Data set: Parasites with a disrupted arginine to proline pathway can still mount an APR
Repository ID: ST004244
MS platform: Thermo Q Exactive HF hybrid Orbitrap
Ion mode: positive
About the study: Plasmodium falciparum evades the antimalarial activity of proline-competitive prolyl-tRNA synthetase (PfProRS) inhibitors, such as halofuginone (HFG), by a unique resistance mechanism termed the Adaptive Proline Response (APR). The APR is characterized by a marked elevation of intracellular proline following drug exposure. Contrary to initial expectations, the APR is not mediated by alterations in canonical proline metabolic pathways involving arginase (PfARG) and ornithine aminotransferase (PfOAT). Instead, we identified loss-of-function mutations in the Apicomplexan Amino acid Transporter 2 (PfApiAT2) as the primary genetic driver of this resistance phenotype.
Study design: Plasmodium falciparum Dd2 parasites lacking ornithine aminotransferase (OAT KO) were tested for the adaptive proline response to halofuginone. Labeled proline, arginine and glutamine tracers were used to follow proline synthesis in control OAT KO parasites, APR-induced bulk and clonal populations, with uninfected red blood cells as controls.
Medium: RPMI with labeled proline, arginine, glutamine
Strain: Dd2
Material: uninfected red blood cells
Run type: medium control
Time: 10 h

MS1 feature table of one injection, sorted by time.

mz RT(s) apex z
198.185 26 3.3e6 1
100.076 26 3.0e6 1
124.083 26 2.9e6 1
196.169 26 2.3e6 1
84.056 26 1.8e6 -
81.045 26 1.8e6 -
212.074 26 1.8e6 1
77.038 26 1.5e6 1
179.093 26 1.4e6 -
215.090 26 1.0e6 -
107.060 26 8.6e5 -
100.063 26 7.4e5 -
83.056 26 7.0e5 -
94.052 26 5.5e5 -
215.087 26 4.9e5 -
98.071 26 4.8e5 -
98.047 26 4.3e5 -
149.082 26 4.3e5 1
99.055 26 4.2e5 -
161.082 27 9.1e5 -
87.092 28 8.6e5 -
101.071 28 4.5e5 -
97.076 28 4.3e5 -
145.170 29 3.7e6 -
141.000 29 2.4e6 1
118.065 29 1.6e6 1
77.038 29 9.5e5 1
212.074 29 7.8e5 -
520.509 29 4.0e5 -
231.116 29 2.1e6 1
215.089 29 6.1e5 -
194.154 29 5.4e5 1
171.149 29 4.6e5 1
169.170 29 1.4e6 -
128.143 30 3.0e6 -
100.076 30 2.9e6 -
195.088 30 9.5e5 -
146.154 31 6.8e5 -
324.076 32 5.1e5 -
169.170 32 1.5e6 1
